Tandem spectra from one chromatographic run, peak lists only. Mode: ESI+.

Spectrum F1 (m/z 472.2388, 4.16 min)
ion 109.030: 9
ion 173.077: 11
ion 182.065: 8
ion 217.102: 17
ion 251.085: 9
ion 261.129: 16
ion 278.091: 7
ion 305.157: 20
ion 349.187: 17
ion 350.190: 9
ion 393.212: 20
ion 453.216: 9
ion 457.204: 6
ion 469.233: 17
ion 469.730: 11
ion 470.227: 8
ion 472.239: 100

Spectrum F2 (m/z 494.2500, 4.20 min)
ion 109.026: 7
ion 163.029: 5
ion 173.078: 13
ion 189.044: 4
ion 195.057: 4
ion 217.104: 11
ion 233.071: 7
ion 261.130: 18
ion 262.134: 4
ion 305.156: 11
ion 349.186: 10
ion 393.208: 9
ion 435.220: 5
ion 437.236: 8
ion 457.206: 5
ion 479.248: 5
ion 491.239: 20
ion 491.743: 17
ion 492.239: 9
ion 494.250: 100

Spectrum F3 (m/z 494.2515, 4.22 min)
ion 133.086: 6
ion 153.055: 8
ion 173.079: 7
ion 217.106: 9
ion 233.069: 7
ion 251.082: 6
ion 261.132: 23
ion 277.094: 7
ion 305.156: 17
ion 321.119: 5
ion 349.182: 21
ion 350.186: 5
ion 393.210: 21
ion 435.221: 6
ion 437.237: 7
ion 457.203: 5
ion 479.247: 6
ion 481.262: 5
ion 491.245: 15
ion 491.745: 21
ion 492.258: 7
ion 494.252: 100

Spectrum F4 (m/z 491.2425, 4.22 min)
ion 109.029: 16
ion 135.044: 16
ion 153.055: 18
ion 173.078: 18
ion 189.041: 14
ion 207.049: 13
ion 217.102: 30
ion 233.068: 21
ion 261.133: 35
ion 277.096: 28
ion 305.158: 65
ion 339.173: 20
ion 349.183: 82
ion 350.185: 13
ion 393.212: 56
ion 394.218: 16
ion 435.220: 18
ion 437.237: 25
ion 469.225: 17
ion 479.245: 12
ion 481.262: 13
ion 491.243: 100

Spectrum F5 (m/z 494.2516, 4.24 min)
ion 125.057: 8
ion 153.056: 6
ion 188.068: 6
ion 207.052: 7
ion 217.104: 10
ion 233.072: 10
ion 261.132: 14
ion 277.093: 6
ion 305.157: 21
ion 306.167: 6
ion 321.110: 6
ion 349.183: 17
ion 350.187: 8
ion 391.192: 8
ion 393.208: 15
ion 437.229: 11
ion 457.208: 8
ion 479.255: 8
ion 491.241: 16
ion 491.742: 11
ion 492.247: 10
ion 494.251: 100

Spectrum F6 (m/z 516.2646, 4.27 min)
ion 153.053: 7
ion 173.075: 9
ion 217.104: 12
ion 233.071: 11
ion 261.129: 17
ion 277.097: 5
ion 305.157: 14
ion 321.123: 5
ion 349.183: 16
ion 350.185: 4
ion 393.208: 12
ion 435.219: 4
ion 437.237: 7
ion 438.246: 4
ion 479.235: 4
ion 491.750: 5
ion 497.238: 4
ion 501.229: 6
ion 513.257: 15
ion 513.758: 16
ion 514.258: 10
ion 516.265: 100

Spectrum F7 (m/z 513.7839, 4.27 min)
ion 109.026: 19
ion 125.061: 15
ion 133.083: 24
ion 153.055: 42
ion 173.078: 26
ion 217.103: 73
ion 233.071: 29
ion 245.070: 15
ion 261.130: 78
ion 277.097: 33
ion 305.158: 81
ion 306.161: 21
ion 321.125: 16
ion 349.184: 100
ion 350.187: 16
ion 391.198: 14
ion 393.208: 77
ion 435.224: 17
ion 437.238: 46
ion 479.255: 25
ion 481.257: 18
ion 491.240: 14

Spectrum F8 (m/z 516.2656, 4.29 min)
ion 133.086: 7
ion 135.041: 5
ion 153.052: 5
ion 173.076: 7
ion 189.042: 6
ion 217.104: 9
ion 245.069: 5
ion 261.132: 13
ion 305.159: 14
ion 306.155: 5
ion 321.120: 4
ion 349.184: 22
ion 393.210: 14
ion 394.215: 7
ion 437.232: 5
ion 438.238: 5
ion 457.209: 8
ion 481.266: 5
ion 513.261: 16
ion 513.760: 20
ion 514.261: 6
ion 516.263: 100

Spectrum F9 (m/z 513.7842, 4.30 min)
ion 153.054: 28
ion 217.103: 30
ion 227.061: 22
ion 239.145: 18
ion 245.068: 18
ion 261.131: 84
ion 277.095: 21
ion 305.156: 83
ion 306.159: 23
ion 317.157: 25
ion 347.173: 17
ion 349.187: 100
ion 350.181: 20
ion 361.184: 24
ion 391.195: 18
ion 393.210: 100
ion 394.211: 18
ion 413.176: 20
ion 437.237: 39
ion 438.245: 19
ion 481.261: 25
ion 501.229: 19

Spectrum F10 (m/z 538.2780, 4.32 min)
ion 109.026: 4
ion 133.086: 5
ion 153.054: 9
ion 217.105: 9
ion 233.068: 5
ion 241.106: 3
ion 251.079: 4
ion 261.131: 12
ion 305.157: 13
ion 306.157: 5
ion 349.183: 13
ion 350.190: 3
ion 393.210: 15
ion 437.236: 7
ion 438.237: 4
ion 457.212: 4
ion 481.261: 4
ion 523.274: 3
ion 535.270: 15
ion 535.772: 13
ion 536.271: 5
ion 538.278: 100

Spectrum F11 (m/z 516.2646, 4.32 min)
ion 109.027: 11
ion 133.085: 8
ion 153.053: 13
ion 171.064: 5
ion 173.076: 7
ion 195.122: 10
ion 215.090: 8
ion 217.105: 9
ion 261.132: 12
ion 277.092: 5
ion 305.157: 15
ion 349.186: 15
ion 393.211: 13
ion 394.212: 5
ion 435.222: 6
ion 437.233: 7
ion 479.253: 6
ion 481.258: 6
ion 513.257: 11
ion 513.764: 12
ion 514.269: 9
ion 516.266: 100

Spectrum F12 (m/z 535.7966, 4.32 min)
ion 109.026: 20
ion 135.045: 19
ion 153.053: 55
ion 173.079: 23
ion 205.086: 20
ion 217.104: 66
ion 233.070: 26
ion 261.130: 98
ion 262.130: 23
ion 295.140: 19
ion 305.158: 100
ion 317.153: 21
ion 321.122: 21
ion 349.183: 86
ion 350.182: 31
ion 391.195: 20
ion 393.209: 78
ion 394.215: 19
ion 435.215: 19
ion 437.238: 72
ion 502.236: 20
ion 523.275: 38

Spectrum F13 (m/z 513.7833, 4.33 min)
ion 109.026: 53
ion 133.084: 37
ion 153.057: 54
ion 173.080: 43
ion 177.112: 31
ion 207.053: 24
ion 217.105: 66
ion 233.068: 44
ion 239.151: 23
ion 259.117: 30
ion 261.132: 76
ion 277.096: 25
ion 305.158: 100
ion 321.124: 28
ion 349.182: 97
ion 365.150: 24
ion 391.197: 34
ion 393.209: 74
ion 437.237: 68
ion 479.250: 47
ion 481.258: 29
ion 497.242: 25

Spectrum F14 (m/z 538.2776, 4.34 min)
ion 109.025: 4
ion 125.057: 3
ion 133.082: 4
ion 134.085: 3
ion 153.055: 6
ion 217.104: 6
ion 233.067: 4
ion 261.132: 10
ion 277.094: 6
ion 305.157: 14
ion 306.160: 3
ion 349.182: 13
ion 350.186: 4
ion 393.211: 13
ion 394.210: 5
ion 437.235: 8
ion 438.233: 4
ion 481.261: 4
ion 535.269: 10
ion 535.767: 11
ion 536.274: 5
ion 538.277: 100

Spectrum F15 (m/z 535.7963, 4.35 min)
ion 109.026: 27
ion 133.084: 25
ion 153.053: 55
ion 173.077: 18
ion 217.105: 36
ion 233.069: 31
ion 261.132: 60
ion 262.135: 17
ion 277.103: 30
ion 305.155: 75
ion 347.164: 24
ion 349.183: 100
ion 365.147: 15
ion 391.199: 15
ion 393.208: 86
ion 435.223: 15
ion 437.234: 37
ion 479.233: 14
ion 481.262: 21
ion 501.235: 25
ion 513.250: 15
ion 519.249: 27

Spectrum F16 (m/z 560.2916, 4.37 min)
ion 109.026: 3
ion 133.085: 5
ion 153.053: 4
ion 173.076: 3
ion 217.104: 5
ion 233.067: 4
ion 251.077: 3
ion 261.131: 9
ion 277.093: 4
ion 305.157: 8
ion 321.120: 3
ion 349.183: 14
ion 350.185: 3
ion 393.211: 8
ion 437.235: 8
ion 438.233: 3
ion 457.199: 3
ion 481.263: 6
ion 557.284: 10
ion 557.783: 18
ion 558.287: 3
ion 560.290: 100

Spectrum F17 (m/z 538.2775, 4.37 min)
ion 109.029: 6
ion 133.086: 13
ion 153.054: 5
ion 195.121: 4
ion 217.101: 5
ion 239.145: 4
ion 251.069: 4
ion 261.133: 12
ion 305.155: 8
ion 349.184: 21
ion 350.187: 4
ion 393.209: 15
ion 437.237: 10
ion 438.231: 5
ion 479.246: 5
ion 481.256: 5
ion 501.232: 5
ion 523.275: 6
ion 535.272: 7
ion 535.772: 15
ion 536.269: 6
ion 538.277: 100

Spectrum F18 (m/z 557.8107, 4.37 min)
ion 109.027: 32
ion 133.085: 34
ion 153.054: 36
ion 173.079: 30
ion 177.115: 19
ion 189.043: 20
ion 217.105: 58
ion 261.130: 55
ion 277.094: 32
ion 303.131: 19
ion 305.157: 100
ion 321.124: 23
ion 349.184: 54
ion 350.188: 18
ion 391.196: 20
ion 393.210: 96
ion 394.214: 20
ion 437.237: 73
ion 438.236: 18
ion 481.264: 34
ion 523.277: 26
ion 541.273: 21

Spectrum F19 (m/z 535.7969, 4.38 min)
ion 109.028: 31
ion 125.058: 18
ion 133.084: 32
ion 145.018: 13
ion 153.054: 35
ion 182.071: 13
ion 195.121: 17
ion 217.104: 33
ion 233.072: 19
ion 261.132: 59
ion 277.094: 13
ion 305.157: 78
ion 321.128: 18
ion 349.184: 100
ion 391.193: 19
ion 393.210: 72
ion 394.217: 17
ion 435.223: 19
ion 437.237: 29
ion 481.261: 20
ion 523.274: 15
ion 525.274: 13

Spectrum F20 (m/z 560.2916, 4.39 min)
ion 133.084: 5
ion 153.057: 4
ion 217.105: 5
ion 233.070: 4
ion 261.131: 5
ion 277.096: 3
ion 305.157: 8
ion 347.171: 3
ion 349.183: 14
ion 350.185: 4
ion 393.207: 14
ion 394.214: 3
ion 409.170: 3
ion 437.233: 10
ion 457.211: 3
ion 481.265: 4
ion 523.270: 2
ion 525.294: 3
ion 557.281: 8
ion 557.788: 12
ion 558.294: 3
ion 560.290: 100

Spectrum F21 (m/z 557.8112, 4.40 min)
ion 109.028: 23
ion 133.083: 36
ion 153.053: 44
ion 217.105: 86
ion 233.069: 31
ion 261.131: 53
ion 277.097: 30
ion 305.159: 100
ion 306.163: 27
ion 321.119: 27
ion 349.183: 90
ion 391.193: 22
ion 393.210: 92
ion 427.227: 25
ion 435.215: 28
ion 437.238: 86
ion 479.253: 34
ion 481.260: 75
ion 523.278: 44
ion 525.291: 22
ion 535.271: 22
ion 535.787: 25

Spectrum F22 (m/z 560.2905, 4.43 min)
ion 109.026: 4
ion 133.085: 10
ion 135.044: 3
ion 153.054: 9
ion 177.111: 5
ion 217.106: 3
ion 261.131: 10
ion 262.131: 4
ion 305.159: 10
ion 321.125: 3
ion 349.183: 11
ion 393.210: 12
ion 394.213: 4
ion 435.223: 4
ion 437.240: 8
ion 479.245: 6
ion 481.258: 6
ion 523.279: 6
ion 557.284: 6
ion 557.786: 10
ion 558.281: 9
ion 560.290: 100

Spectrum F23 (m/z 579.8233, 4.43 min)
ion 109.028: 17
ion 133.085: 25
ion 153.053: 31
ion 177.109: 24
ion 217.104: 40
ion 233.072: 27
ion 239.150: 18
ion 261.132: 49
ion 305.157: 81
ion 306.154: 19
ion 349.182: 83
ion 393.209: 100
ion 435.224: 17
ion 437.232: 68
ion 438.241: 17
ion 479.249: 26
ion 481.262: 48
ion 501.229: 21
ion 523.274: 28
ion 524.267: 16
ion 525.284: 19
ion 546.248: 16

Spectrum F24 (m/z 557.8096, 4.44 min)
ion 109.026: 33
ion 125.060: 30
ion 133.086: 45
ion 153.055: 72
ion 217.105: 43
ion 233.071: 28
ion 261.131: 60
ion 262.130: 20
ion 277.092: 24
ion 295.146: 21
ion 305.157: 76
ion 321.123: 28
ion 349.184: 100
ion 350.184: 25
ion 393.209: 89
ion 437.239: 44
ion 438.234: 27
ion 481.259: 35
ion 523.278: 36
ion 525.290: 24
ion 541.262: 23
ion 545.240: 23

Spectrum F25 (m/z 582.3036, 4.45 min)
ion 109.026: 3
ion 125.061: 2
ion 133.086: 4
ion 153.052: 3
ion 217.107: 2
ion 261.131: 8
ion 305.156: 7
ion 306.160: 3
ion 321.124: 2
ion 349.185: 11
ion 393.211: 9
ion 394.214: 3
ion 437.236: 7
ion 481.262: 6
ion 482.265: 3
ion 501.229: 4
ion 523.270: 3
ion 525.282: 3
ion 579.291: 6
ion 579.792: 9
ion 580.305: 3
ion 582.304: 100

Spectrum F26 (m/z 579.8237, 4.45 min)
ion 109.027: 43
ion 125.057: 26
ion 133.085: 54
ion 153.052: 55
ion 177.111: 26
ion 195.123: 22
ion 217.106: 20
ion 261.129: 44
ion 283.177: 22
ion 305.158: 40
ion 349.181: 100
ion 391.197: 20
ion 393.210: 65
ion 394.214: 22
ion 435.225: 25
ion 437.234: 98
ion 453.195: 20
ion 457.207: 21
ion 479.244: 20
ion 481.266: 42
ion 525.291: 31
ion 545.245: 23

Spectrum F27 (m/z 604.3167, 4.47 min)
ion 109.027: 4
ion 133.086: 5
ion 153.055: 3
ion 217.107: 3
ion 261.133: 6
ion 305.158: 7
ion 306.158: 2
ion 349.182: 11
ion 350.188: 3
ion 393.211: 10
ion 394.217: 3
ion 437.237: 12
ion 481.263: 8
ion 482.265: 3
ion 502.232: 2
ion 525.293: 3
ion 569.311: 3
ion 601.309: 10
ion 601.810: 10
ion 602.307: 6
ion 602.813: 3
ion 604.316: 100

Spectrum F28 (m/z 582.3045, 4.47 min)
ion 109.030: 4
ion 125.060: 4
ion 133.086: 5
ion 135.044: 5
ion 153.053: 7
ion 177.112: 4
ion 197.078: 5
ion 217.105: 7
ion 239.149: 3
ion 261.128: 12
ion 305.154: 15
ion 349.184: 11
ion 393.212: 11
ion 394.209: 5
ion 437.233: 16
ion 438.242: 5
ion 479.247: 4
ion 481.261: 8
ion 579.295: 14
ion 579.803: 11
ion 580.302: 8
ion 582.305: 100

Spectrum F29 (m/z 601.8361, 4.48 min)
ion 109.027: 33
ion 133.084: 31
ion 153.054: 29
ion 177.112: 25
ion 217.107: 62
ion 233.068: 29
ion 261.130: 67
ion 305.157: 76
ion 321.127: 23
ion 349.184: 100
ion 365.145: 27
ion 393.208: 69
ion 394.218: 29
ion 405.202: 34
ion 437.235: 57
ion 438.237: 30
ion 457.204: 26
ion 479.249: 25
ion 481.263: 67
ion 501.229: 23
ion 525.282: 28
ion 569.308: 24

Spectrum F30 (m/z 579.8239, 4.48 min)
ion 109.028: 26
ion 133.085: 53
ion 153.054: 49
ion 177.111: 23
ion 217.103: 43
ion 233.071: 15
ion 261.132: 39
ion 277.095: 27
ion 305.156: 55
ion 321.121: 21
ion 339.172: 20
ion 349.184: 79
ion 350.186: 17
ion 393.210: 68
ion 394.210: 16
ion 437.236: 100
ion 438.241: 16
ion 453.203: 17
ion 479.245: 16
ion 481.266: 34
ion 523.274: 26
ion 545.258: 24

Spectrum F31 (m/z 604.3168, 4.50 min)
ion 109.026: 4
ion 125.062: 4
ion 133.086: 7
ion 153.056: 4
ion 154.058: 3
ion 177.108: 4
ion 195.122: 4
ion 217.106: 4
ion 261.130: 5
ion 277.095: 4
ion 305.156: 7
ion 349.186: 5
ion 393.209: 10
ion 437.236: 8
ion 481.261: 8
ion 482.264: 3
ion 525.292: 5
ion 588.303: 3
ion 601.312: 10
ion 601.810: 6
ion 602.310: 3
ion 604.317: 100

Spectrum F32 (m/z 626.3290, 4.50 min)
ion 109.028: 4
ion 125.057: 2
ion 153.052: 3
ion 217.105: 3
ion 233.067: 4
ion 261.132: 6
ion 262.134: 2
ion 305.157: 9
ion 349.183: 11
ion 393.211: 11
ion 394.215: 2
ion 437.235: 11
ion 457.199: 2
ion 479.240: 2
ion 481.257: 6
ion 501.230: 3
ion 611.347: 2
ion 623.319: 9
ion 623.823: 9
ion 624.325: 7
ion 624.818: 3
ion 626.330: 100

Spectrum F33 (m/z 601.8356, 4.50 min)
ion 133.084: 39
ion 153.054: 83
ion 177.110: 28
ion 239.150: 39
ion 261.131: 83
ion 305.158: 49
ion 327.198: 32
ion 349.184: 98
ion 361.188: 29
ion 393.211: 100
ion 394.214: 29
ion 395.213: 32
ion 405.206: 28
ion 435.229: 30
ion 437.236: 80
ion 481.257: 47
ion 523.277: 51
ion 524.275: 30
ion 525.286: 36
ion 526.290: 40
ion 567.299: 51
ion 569.315: 38

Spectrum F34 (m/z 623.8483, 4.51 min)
ion 109.027: 44
ion 133.085: 43
ion 153.055: 24
ion 217.104: 28
ion 261.130: 33
ion 277.092: 19
ion 305.157: 87
ion 349.184: 68
ion 365.150: 19
ion 383.197: 19
ion 383.702: 19
ion 393.209: 100
ion 394.212: 34
ion 437.235: 76
ion 438.231: 45
ion 481.260: 41
ion 482.265: 18
ion 525.292: 38
ion 545.261: 22
ion 582.299: 21
ion 589.286: 21
ion 612.323: 19

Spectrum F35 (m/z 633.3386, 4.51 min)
ion 217.105: 7
ion 251.077: 5
ion 261.132: 5
ion 295.071: 6
ion 349.184: 5
ion 381.121: 6
ion 383.113: 7
ion 393.213: 6
ion 427.152: 6
ion 515.193: 6
ion 604.297: 5
ion 612.295: 10
ion 612.804: 8
ion 613.312: 5
ion 630.331: 11
ion 630.828: 7
ion 631.321: 6
ion 633.339: 100

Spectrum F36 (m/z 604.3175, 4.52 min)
ion 133.086: 10
ion 153.055: 8
ion 195.124: 4
ion 217.105: 4
ion 261.129: 7
ion 277.098: 5
ion 305.157: 10
ion 306.159: 5
ion 349.183: 8
ion 361.680: 4
ion 393.209: 14
ion 394.214: 5
ion 437.237: 13
ion 438.240: 4
ion 479.251: 4
ion 481.263: 5
ion 482.266: 3
ion 525.296: 4
ion 601.309: 9
ion 601.809: 10
ion 602.311: 9
ion 604.317: 100

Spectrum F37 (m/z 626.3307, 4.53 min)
ion 109.026: 3
ion 133.085: 5
ion 153.055: 3
ion 177.113: 3
ion 217.103: 3
ion 233.070: 2
ion 261.134: 6
ion 305.158: 6
ion 349.183: 4
ion 393.212: 9
ion 405.212: 3
ion 437.238: 10
ion 481.261: 6
ion 482.262: 2
ion 483.266: 2
ion 525.289: 4
ion 569.314: 3
ion 623.325: 8
ion 623.823: 7
ion 624.324: 4
ion 624.826: 4
ion 626.331: 100

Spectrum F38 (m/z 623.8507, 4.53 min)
ion 131.068: 19
ion 133.084: 34
ion 153.053: 42
ion 177.116: 33
ion 241.102: 26
ion 251.079: 23
ion 261.127: 18
ion 277.090: 23
ion 283.171: 19
ion 305.158: 61
ion 349.185: 60
ion 393.208: 73
ion 394.217: 23
ion 417.208: 20
ion 437.236: 100
ion 438.236: 18
ion 481.262: 92
ion 482.267: 35
ion 501.235: 19
ion 525.284: 52
ion 545.258: 19
ion 589.280: 23

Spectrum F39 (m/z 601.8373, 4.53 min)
ion 125.058: 21
ion 133.083: 32
ion 153.054: 33
ion 217.106: 38
ion 261.132: 44
ion 285.132: 21
ion 305.159: 82
ion 349.186: 100
ion 350.185: 21
ion 393.210: 76
ion 394.208: 20
ion 435.226: 29
ion 437.235: 80
ion 457.209: 34
ion 479.243: 19
ion 481.264: 59
ion 501.233: 27
ion 523.271: 35
ion 525.291: 48
ion 545.263: 23
ion 567.299: 31
ion 579.792: 21

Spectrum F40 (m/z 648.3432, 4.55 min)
ion 109.028: 3
ion 133.084: 3
ion 153.054: 4
ion 217.107: 3
ion 261.132: 6
ion 285.138: 2
ion 305.155: 8
ion 349.182: 7
ion 350.185: 4
ion 393.210: 13
ion 394.214: 2
ion 437.233: 9
ion 438.238: 3
ion 481.258: 5
ion 482.269: 3
ion 501.237: 4
ion 525.289: 5
ion 645.338: 10
ion 645.832: 8
ion 646.338: 4
ion 646.838: 3
ion 648.344: 100

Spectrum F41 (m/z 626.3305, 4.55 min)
ion 109.029: 6
ion 133.084: 5
ion 143.069: 3
ion 153.053: 8
ion 177.111: 3
ion 305.160: 9
ion 306.161: 4
ion 321.122: 3
ion 349.182: 10
ion 391.196: 3
ion 393.211: 8
ion 394.212: 4
ion 437.237: 9
ion 438.243: 5
ion 479.249: 4
ion 481.264: 7
ion 525.287: 5
ion 567.302: 3
ion 623.323: 11
ion 623.827: 8
ion 624.321: 7
ion 626.328: 100

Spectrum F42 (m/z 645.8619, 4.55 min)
ion 109.029: 17
ion 133.084: 20
ion 153.054: 46
ion 177.113: 19
ion 217.101: 30
ion 261.130: 56
ion 285.132: 16
ion 305.156: 61
ion 349.182: 46
ion 350.191: 31
ion 361.185: 18
ion 391.202: 17
ion 393.209: 66
ion 427.224: 25
ion 427.716: 20
ion 437.235: 100
ion 438.234: 21
ion 481.263: 64
ion 482.264: 23
ion 525.291: 31
ion 545.258: 24
ion 567.292: 17

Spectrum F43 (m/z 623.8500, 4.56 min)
ion 109.026: 28
ion 133.084: 54
ion 153.054: 70
ion 177.111: 23
ion 217.106: 19
ion 233.064: 16
ion 261.132: 30
ion 305.157: 100
ion 339.172: 17
ion 349.186: 56
ion 383.194: 21
ion 393.210: 72
ion 394.224: 22
ion 437.236: 95
ion 481.262: 66
ion 501.227: 18
ion 523.275: 25
ion 525.287: 43
ion 567.305: 18
ion 569.301: 21
ion 589.275: 19
ion 611.331: 27

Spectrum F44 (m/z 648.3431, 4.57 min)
ion 109.025: 4
ion 133.083: 5
ion 153.054: 5
ion 261.132: 4
ion 305.157: 7
ion 349.179: 8
ion 350.179: 5
ion 361.185: 3
ion 393.212: 8
ion 405.713: 4
ion 409.168: 4
ion 437.239: 12
ion 438.233: 4
ion 481.264: 12
ion 525.285: 5
ion 545.247: 4
ion 567.310: 4
ion 611.328: 4
ion 645.332: 6
ion 645.837: 7
ion 646.339: 4
ion 648.345: 100

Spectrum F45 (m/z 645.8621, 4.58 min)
ion 109.028: 40
ion 125.061: 32
ion 133.084: 59
ion 153.055: 75
ion 173.078: 30
ion 177.115: 65
ion 239.149: 35
ion 261.130: 65
ion 305.158: 84
ion 349.180: 70
ion 393.214: 92
ion 394.218: 37
ion 405.215: 64
ion 427.230: 31
ion 427.723: 32
ion 437.237: 97
ion 481.265: 100
ion 482.271: 34
ion 501.227: 29
ion 525.286: 50
ion 567.308: 30
ion 629.327: 31

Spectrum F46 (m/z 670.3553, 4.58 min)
ion 109.028: 3
ion 153.055: 4
ion 217.107: 3
ion 261.130: 7
ion 262.133: 3
ion 305.158: 11
ion 349.184: 5
ion 393.209: 10
ion 437.238: 10
ion 438.236: 4
ion 481.258: 8
ion 523.272: 2
ion 526.293: 4
ion 589.273: 3
ion 611.333: 4
ion 634.338: 3
ion 656.348: 3
ion 667.350: 13
ion 667.839: 6
ion 668.340: 5
ion 668.850: 3
ion 670.356: 100

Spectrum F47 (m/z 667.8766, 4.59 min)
ion 109.026: 32
ion 133.084: 41
ion 153.055: 55
ion 177.109: 32
ion 217.104: 26
ion 261.132: 55
ion 305.159: 77
ion 349.184: 80
ion 383.198: 28
ion 391.196: 31
ion 393.208: 89
ion 394.205: 29
ion 427.220: 32
ion 437.236: 75
ion 438.233: 27
ion 479.250: 28
ion 481.259: 100
ion 482.263: 31
ion 525.288: 45
ion 589.283: 32
ion 611.324: 28
ion 633.319: 30

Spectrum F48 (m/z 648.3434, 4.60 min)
ion 109.027: 3
ion 133.087: 5
ion 153.054: 7
ion 197.075: 3
ion 221.140: 3
ion 261.132: 7
ion 277.092: 3
ion 305.153: 6
ion 349.182: 7
ion 365.152: 5
ion 393.208: 9
ion 405.715: 3
ion 437.236: 8
ion 438.241: 5
ion 481.261: 7
ion 523.282: 4
ion 525.295: 3
ion 545.257: 4
ion 645.334: 5
ion 645.836: 11
ion 646.349: 6
ion 648.343: 100

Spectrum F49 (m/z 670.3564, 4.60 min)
ion 153.054: 4
ion 261.131: 6
ion 305.158: 5
ion 349.181: 6
ion 350.183: 3
ion 393.214: 7
ion 394.216: 3
ion 405.214: 4
ion 405.709: 3
ion 437.235: 11
ion 438.241: 3
ion 481.259: 9
ion 501.224: 6
ion 525.288: 4
ion 667.350: 12
ion 667.844: 4
ion 668.342: 7
ion 670.356: 100

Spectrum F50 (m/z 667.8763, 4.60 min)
ion 133.088: 30
ion 153.054: 29
ion 177.110: 24
ion 261.131: 58
ion 305.158: 79
ion 349.182: 74
ion 350.191: 25
ion 383.196: 42
ion 393.211: 83
ion 405.207: 36
ion 427.231: 25
ion 437.231: 82
ion 438.242: 24
ion 481.259: 100
ion 545.253: 26
ion 569.308: 52
ion 589.279: 26
ion 655.357: 24

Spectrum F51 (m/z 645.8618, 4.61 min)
ion 109.027: 32
ion 133.083: 38
ion 153.054: 40
ion 177.112: 26
ion 197.078: 68
ion 217.105: 69
ion 261.136: 37
ion 305.155: 65
ion 349.183: 100
ion 350.193: 39
ion 393.207: 88
ion 415.256: 27
ion 427.228: 27
ion 435.235: 28
ion 437.236: 97
ion 438.241: 38
ion 481.264: 54
ion 482.264: 68
ion 523.275: 31
ion 525.291: 54
ion 567.305: 38
ion 611.340: 32

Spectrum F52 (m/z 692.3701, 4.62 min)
ion 109.027: 4
ion 133.085: 5
ion 153.053: 5
ion 261.133: 5
ion 349.187: 12
ion 393.211: 8
ion 427.217: 5
ion 437.239: 14
ion 438.245: 5
ion 449.228: 6
ion 481.260: 12
ion 482.264: 4
ion 525.290: 11
ion 689.362: 5
ion 689.857: 7
ion 690.375: 5
ion 692.368: 100

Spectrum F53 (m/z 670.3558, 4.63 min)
ion 133.085: 6
ion 153.055: 6
ion 177.110: 6
ion 241.105: 7
ion 305.159: 7
ion 349.181: 9
ion 393.213: 11
ion 437.235: 12
ion 481.266: 9
ion 525.281: 6
ion 567.302: 4
ion 613.331: 5
ion 655.345: 7
ion 667.344: 16
ion 667.851: 9
ion 668.355: 4
ion 670.356: 100

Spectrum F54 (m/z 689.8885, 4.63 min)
ion 109.027: 26
ion 125.058: 29
ion 133.085: 41
ion 153.055: 29
ion 177.109: 42
ion 261.136: 28
ion 305.158: 65
ion 349.184: 56
ion 361.185: 33
ion 393.209: 100
ion 394.212: 51
ion 405.711: 31
ion 437.234: 67
ion 438.237: 35
ion 481.258: 96
ion 482.267: 31
ion 501.231: 30
ion 525.288: 65
ion 633.314: 45

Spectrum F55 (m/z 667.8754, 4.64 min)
ion 135.045: 20
ion 153.053: 60
ion 177.111: 29
ion 217.104: 28
ion 241.106: 25
ion 261.133: 28
ion 305.155: 76
ion 349.183: 70
ion 393.208: 71
ion 394.206: 23
ion 437.235: 100
ion 438.231: 22
ion 449.734: 23
ion 481.259: 63
ion 525.284: 35
ion 569.313: 29
ion 589.287: 20
ion 611.325: 27
ion 655.352: 33

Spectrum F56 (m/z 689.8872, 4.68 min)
ion 133.085: 41
ion 153.054: 42
ion 261.137: 35
ion 305.157: 45
ion 349.185: 48
ion 350.187: 28
ion 371.225: 34
ion 393.210: 100
ion 427.226: 28
ion 437.240: 67
ion 438.232: 38
ion 481.260: 48
ion 482.270: 27
ion 525.293: 61
ion 655.347: 25

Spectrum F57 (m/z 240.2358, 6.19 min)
ion 95.084: 3
ion 109.100: 4
ion 114.089: 2
ion 126.090: 1
ion 159.050: 3
ion 165.159: 3
ion 183.174: 13
ion 184.177: 2
ion 240.232: 100

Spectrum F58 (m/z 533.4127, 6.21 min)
ion 240.232: 100
ion 241.233: 24
ion 362.268: 23
ion 362.770: 16
ion 381.242: 40
ion 382.246: 11
ion 399.257: 21
ion 400.254: 7
ion 417.267: 5
ion 484.305: 9

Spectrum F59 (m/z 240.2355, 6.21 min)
ion 91.051: 4
ion 95.084: 6
ion 109.097: 7
ion 140.111: 3
ion 157.055: 3
ion 160.054: 4
ion 165.166: 8
ion 183.174: 16
ion 240.232: 100

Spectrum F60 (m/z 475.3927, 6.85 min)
ion 183.175: 5
ion 236.169: 10
ion 237.158: 5
ion 240.232: 100
ion 241.236: 19
ion 475.392: 8

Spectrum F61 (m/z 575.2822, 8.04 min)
ion 142.934: 8
ion 455.333: 18
ion 456.340: 5
ion 575.281: 100

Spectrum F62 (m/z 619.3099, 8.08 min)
ion 133.083: 1
ion 142.936: 1
ion 499.361: 7
ion 500.366: 3
ion 539.353: 2
ion 619.309: 100

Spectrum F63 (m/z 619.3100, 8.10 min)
ion 499.360: 9
ion 500.361: 3
ion 539.353: 2
ion 540.350: 1
ion 617.378: 1
ion 619.311: 100

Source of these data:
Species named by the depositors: Homo sapiens
Mass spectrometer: maXis
Preparation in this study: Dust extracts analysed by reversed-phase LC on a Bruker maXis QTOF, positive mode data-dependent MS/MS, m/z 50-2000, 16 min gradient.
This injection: health: asthma; material: child mattress dust
Dataset: Mattress Dust
